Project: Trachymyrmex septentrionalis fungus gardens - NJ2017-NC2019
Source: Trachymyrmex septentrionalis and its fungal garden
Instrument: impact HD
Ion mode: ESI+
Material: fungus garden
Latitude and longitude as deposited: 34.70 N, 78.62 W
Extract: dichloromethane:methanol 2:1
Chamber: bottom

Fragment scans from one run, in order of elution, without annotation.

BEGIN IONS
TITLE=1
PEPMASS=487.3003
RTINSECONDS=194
81.039 72
99.052 100
105.042 72
109.073 105
149.074 76
157.079 97
175.091 74
484.295 91
485.268 146
487.299 999
END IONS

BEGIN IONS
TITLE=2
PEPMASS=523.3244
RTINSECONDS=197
125.071 654
165.106 894
191.088 663
255.161 795
283.158 688
313.206 650
353.204 999
409.269 735
413.226 767
427.279 964
END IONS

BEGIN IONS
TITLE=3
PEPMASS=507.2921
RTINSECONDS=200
99.052 173
225.111 327
253.108 640
305.142 229
311.117 192
313.133 999
314.137 204
341.164 172
343.144 177
345.161 193
END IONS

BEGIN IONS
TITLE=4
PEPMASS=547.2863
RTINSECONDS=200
493.252 60
503.297 79
504.310 31
511.266 55
529.275 693
530.278 262
531.288 33
544.299 29
545.266 132
547.286 999
END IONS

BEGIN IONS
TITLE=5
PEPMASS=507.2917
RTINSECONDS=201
81.039 255
99.051 226
225.110 471
251.091 221
253.108 682
254.113 218
305.142 220
313.133 999
505.237 325
505.271 348
END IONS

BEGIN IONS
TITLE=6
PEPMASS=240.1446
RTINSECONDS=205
95.056 76
105.041 76
162.105 171
166.101 305
180.120 83
190.103 117
198.130 112
208.115 999
209.121 97
222.134 66
END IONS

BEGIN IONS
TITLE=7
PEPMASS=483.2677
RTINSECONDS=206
99.052 40
145.077 44
147.059 39
191.090 41
283.157 50
311.188 45
480.221 48
480.267 43
481.236 202
483.269 999
END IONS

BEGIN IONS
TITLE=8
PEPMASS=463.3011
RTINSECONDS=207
107.058 342
125.071 312
191.087 418
225.111 312
255.161 334
283.156 636
311.081 336
353.201 999
354.205 438
409.267 302
END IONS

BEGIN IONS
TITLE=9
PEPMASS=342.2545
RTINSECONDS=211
95.055 187
140.083 145
172.113 230
252.181 699
266.198 317
282.231 506
284.210 999
292.215 263
324.245 330
342.253 378
END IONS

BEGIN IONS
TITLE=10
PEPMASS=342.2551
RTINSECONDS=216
112.085 116
184.114 118
252.182 580
266.197 183
282.231 451
284.210 999
285.213 129
292.215 217
324.245 268
342.256 239
END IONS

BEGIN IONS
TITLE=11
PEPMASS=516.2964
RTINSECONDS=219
125.997 421
159.096 103
208.046 999
209.050 115
213.147 143
337.243 576
338.248 149
462.264 429
463.270 131
513.315 88
END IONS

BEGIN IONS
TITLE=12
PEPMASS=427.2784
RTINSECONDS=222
81.039 758
99.052 500
109.074 553
173.075 457
191.087 478
225.111 372
227.128 750
283.157 999
285.173 435
313.206 396
END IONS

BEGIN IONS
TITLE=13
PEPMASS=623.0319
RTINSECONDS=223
331.945 114
393.964 218
413.971 140
415.966 137
455.983 170
475.990 204
477.986 364
540.004 918
558.013 304
623.032 999
END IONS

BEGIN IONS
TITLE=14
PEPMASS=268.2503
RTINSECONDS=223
81.040 21
93.039 21
95.056 40
107.057 22
109.076 29
121.075 26
137.108 30
152.997 78
252.252 32
268.250 999
END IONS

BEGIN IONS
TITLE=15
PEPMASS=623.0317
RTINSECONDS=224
393.962 209
413.970 124
415.967 128
455.982 162
475.988 217
477.984 345
540.004 913
541.006 109
558.015 291
623.031 999
END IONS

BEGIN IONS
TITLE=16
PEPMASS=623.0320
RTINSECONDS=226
331.946 107
393.963 250
413.970 124
415.967 149
455.983 189
475.990 221
477.985 339
540.004 968
558.015 295
623.031 999
END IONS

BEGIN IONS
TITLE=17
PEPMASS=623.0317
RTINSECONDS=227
331.945 105
393.964 199
413.972 134
415.967 144
455.983 188
475.990 195
477.986 353
540.004 870
558.016 272
623.033 999
END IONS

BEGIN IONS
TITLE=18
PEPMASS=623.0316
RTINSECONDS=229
331.945 109
393.964 234
413.971 151
415.966 123
455.982 176
475.990 203
477.986 400
540.004 954
558.015 301
623.032 999
END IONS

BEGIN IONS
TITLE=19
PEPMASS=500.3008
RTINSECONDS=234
125.997 540
161.111 219
175.128 229
201.147 522
208.046 345
215.163 335
321.248 258
339.259 433
464.279 999
465.282 298
END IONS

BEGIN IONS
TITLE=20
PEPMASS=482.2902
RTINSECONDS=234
119.059 395
125.997 999
135.092 484
161.112 406
173.112 566
201.145 523
208.046 671
339.259 444
464.281 756
482.291 489
END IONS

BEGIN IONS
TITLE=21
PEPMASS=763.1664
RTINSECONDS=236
147.021 447
184.053 45
313.059 55
477.112 999
478.114 326
479.120 88
761.410 60
763.164 136
END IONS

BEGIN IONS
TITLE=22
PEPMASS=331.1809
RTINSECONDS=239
145.042 155
159.059 270
171.060 175
188.064 90
203.089 999
204.093 131
215.090 149
267.161 94
313.169 165
331.180 215
END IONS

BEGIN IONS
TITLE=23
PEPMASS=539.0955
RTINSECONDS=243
152.996 20
270.040 14
331.072 18
387.080 62
388.085 19
389.093 45
413.060 28
421.053 13
521.083 44
539.096 999
END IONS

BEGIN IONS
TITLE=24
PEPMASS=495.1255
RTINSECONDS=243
153.068 61
287.042 868
288.046 94
315.039 237
316.046 97
317.051 76
465.117 67
477.115 101
493.273 82
495.126 999
END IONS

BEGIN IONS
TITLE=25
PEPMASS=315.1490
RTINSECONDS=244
149.073 79
157.044 80
171.060 85
187.056 999
188.060 106
197.114 59
199.058 153
213.074 211
227.128 48
253.180 60
END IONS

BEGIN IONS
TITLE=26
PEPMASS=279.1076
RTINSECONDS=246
173.031 78
201.029 999
202.031 91
219.040 687
220.045 107
END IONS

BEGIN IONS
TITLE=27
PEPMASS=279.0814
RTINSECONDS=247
173.032 112
201.029 999
202.032 158
219.041 810
220.043 92
279.081 917
END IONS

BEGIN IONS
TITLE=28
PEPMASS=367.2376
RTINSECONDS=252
107.058 111
133.079 61
159.097 69
161.111 49
207.082 56
211.050 49
221.098 51
275.189 48
365.221 181
367.237 999
END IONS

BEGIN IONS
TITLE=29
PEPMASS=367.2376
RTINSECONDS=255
105.042 62
121.039 79
143.062 62
163.090 97
185.113 64
211.045 66
221.099 64
365.186 86
365.222 173
367.239 999
END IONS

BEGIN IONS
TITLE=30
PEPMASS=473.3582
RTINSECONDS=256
121.076 224
133.078 214
149.109 207
175.128 193
187.129 249
189.144 268
191.160 215
223.153 233
247.154 222
473.358 999
END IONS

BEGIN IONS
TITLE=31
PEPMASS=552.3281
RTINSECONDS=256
124.975 43
184.054 999
185.057 81
284.057 64
337.266 46
401.095 214
427.074 124
521.085 112
522.088 47
535.103 91
END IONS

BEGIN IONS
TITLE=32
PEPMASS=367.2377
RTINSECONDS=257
121.074 63
125.033 53
135.093 52
140.120 51
145.078 56
147.092 67
171.094 55
185.079 55
365.223 163
367.236 999
END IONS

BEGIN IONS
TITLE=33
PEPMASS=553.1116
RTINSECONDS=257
184.054 293
185.057 22
284.056 23
401.096 81
402.098 25
427.077 54
428.079 19
521.083 39
535.103 28
553.112 999
END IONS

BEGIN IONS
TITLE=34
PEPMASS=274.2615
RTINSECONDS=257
79.023 63
88.045 125
93.042 55
102.064 65
105.044 77
106.058 131
119.059 47
256.249 203
261.038 125
274.261 999
END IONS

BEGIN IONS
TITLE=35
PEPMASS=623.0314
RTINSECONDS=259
331.944 90
393.964 179
413.971 103
415.967 124
455.982 147
475.990 173
477.986 320
540.004 805
558.015 276
623.032 999
END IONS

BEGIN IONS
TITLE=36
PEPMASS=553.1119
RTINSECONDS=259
104.078 86
124.972 40
184.054 722
185.059 43
312.108 58
401.097 90
427.079 62
521.089 53
551.321 58
553.113 999
END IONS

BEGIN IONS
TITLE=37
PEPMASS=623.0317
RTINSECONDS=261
331.944 99
393.964 171
413.971 109
415.966 116
455.982 142
475.989 170
477.986 308
540.004 817
558.015 281
623.031 999
END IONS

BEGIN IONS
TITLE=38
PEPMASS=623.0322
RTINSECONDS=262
331.945 106
393.965 198
413.972 124
415.968 126
455.983 178
475.990 194
477.985 348
540.004 916
558.014 263
623.033 999
END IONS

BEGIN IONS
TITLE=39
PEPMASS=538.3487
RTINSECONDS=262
104.079 125
124.975 41
152.997 63
184.054 999
185.058 60
389.095 178
520.336 176
521.340 49
END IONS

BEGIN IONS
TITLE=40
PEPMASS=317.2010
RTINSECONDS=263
105.041 205
109.073 175
121.075 249
131.061 329
145.079 183
147.095 195
149.073 999
189.108 206
197.115 171
253.181 224
END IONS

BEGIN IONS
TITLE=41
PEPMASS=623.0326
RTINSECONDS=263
331.945 119
393.964 227
413.972 138
415.966 150
455.984 191
475.990 235
477.986 376
540.004 967
558.016 304
623.032 999
END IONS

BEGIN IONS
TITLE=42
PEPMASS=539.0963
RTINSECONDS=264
104.079 73
124.974 37
152.996 82
184.054 841
185.057 51
270.040 38
389.095 231
390.097 54
520.338 91
539.095 999
END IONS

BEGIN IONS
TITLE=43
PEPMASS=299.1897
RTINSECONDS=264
105.042 41
131.061 85
145.078 999
146.081 119
147.094 75
169.081 76
183.098 43
197.115 84
284.165 64
299.189 368
END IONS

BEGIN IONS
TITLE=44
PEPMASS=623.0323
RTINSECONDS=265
331.945 88
393.963 196
413.972 120
415.968 129
455.983 172
475.990 199
477.985 368
540.004 968
558.015 282
623.032 999
END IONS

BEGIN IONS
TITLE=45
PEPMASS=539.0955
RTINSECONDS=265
152.997 51
184.054 999
185.057 53
389.094 143
539.095 746
END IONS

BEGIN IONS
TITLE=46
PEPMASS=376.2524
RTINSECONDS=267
208.126 37
209.111 180
218.112 83
275.164 112
292.190 244
293.176 183
302.176 316
303.179 56
358.241 28
376.252 999
END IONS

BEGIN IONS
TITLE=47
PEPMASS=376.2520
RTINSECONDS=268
208.128 58
209.111 191
218.113 120
219.099 38
275.164 120
292.191 291
293.175 168
302.176 355
303.178 64
376.252 999
END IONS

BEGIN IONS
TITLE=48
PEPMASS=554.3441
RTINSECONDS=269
104.079 150
184.054 999
185.058 59
312.110 41
424.204 292
425.208 59
520.336 89
554.342 69
END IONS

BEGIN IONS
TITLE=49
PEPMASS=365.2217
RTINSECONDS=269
91.023 48
105.042 67
137.072 73
149.074 61
183.097 56
191.087 48
207.082 213
363.206 118
363.245 68
365.223 999
END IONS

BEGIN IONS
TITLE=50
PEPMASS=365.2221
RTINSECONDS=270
109.072 67
121.074 84
135.056 57
159.096 60
171.092 46
207.083 184
363.163 44
363.204 146
363.245 45
365.222 999
END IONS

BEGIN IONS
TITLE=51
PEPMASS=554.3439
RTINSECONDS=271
104.078 154
107.058 44
124.974 43
143.061 50
184.054 999
185.057 42
424.203 232
425.205 53
554.338 48
END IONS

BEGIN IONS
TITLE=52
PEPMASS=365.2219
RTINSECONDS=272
107.056 76
121.075 57
125.070 71
151.054 65
157.078 72
184.052 66
207.081 68
245.143 54
363.207 178
365.222 999
END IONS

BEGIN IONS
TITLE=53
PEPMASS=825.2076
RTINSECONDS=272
119.024 101
147.021 999
148.025 122
149.073 78
184.052 104
335.211 279
437.187 247
438.191 78
499.336 204
513.336 71
END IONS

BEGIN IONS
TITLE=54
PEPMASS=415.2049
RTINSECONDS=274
107.058 102
119.060 999
120.064 109
135.057 166
END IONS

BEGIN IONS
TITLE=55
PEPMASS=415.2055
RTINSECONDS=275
91.024 51
107.058 116
119.059 999
120.062 73
135.056 152
END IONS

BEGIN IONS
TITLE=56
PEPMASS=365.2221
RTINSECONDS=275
93.044 62
95.057 71
121.074 66
153.067 70
184.056 75
220.075 62
363.204 348
365.221 999
END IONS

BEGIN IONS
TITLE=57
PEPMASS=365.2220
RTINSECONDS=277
149.073 34
163.091 41
163.127 34
195.080 44
221.099 55
235.118 50
237.094 140
265.098 36
363.207 183
365.222 999
END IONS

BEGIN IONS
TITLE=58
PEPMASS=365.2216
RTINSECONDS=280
95.056 32
97.038 52
121.077 39
177.069 61
221.094 33
237.094 269
238.096 37
263.111 34
363.207 187
365.220 999
END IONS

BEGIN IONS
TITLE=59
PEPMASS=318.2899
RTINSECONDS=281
105.042 141
121.075 235
252.254 261
254.270 158
264.256 529
270.266 418
282.267 999
300.277 344
301.283 142
318.289 276
END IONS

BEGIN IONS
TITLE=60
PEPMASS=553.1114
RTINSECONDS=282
152.996 13
271.047 13
284.055 32
286.033 12
299.044 23
401.095 13
403.112 58
521.083 14
538.090 25
553.111 999
END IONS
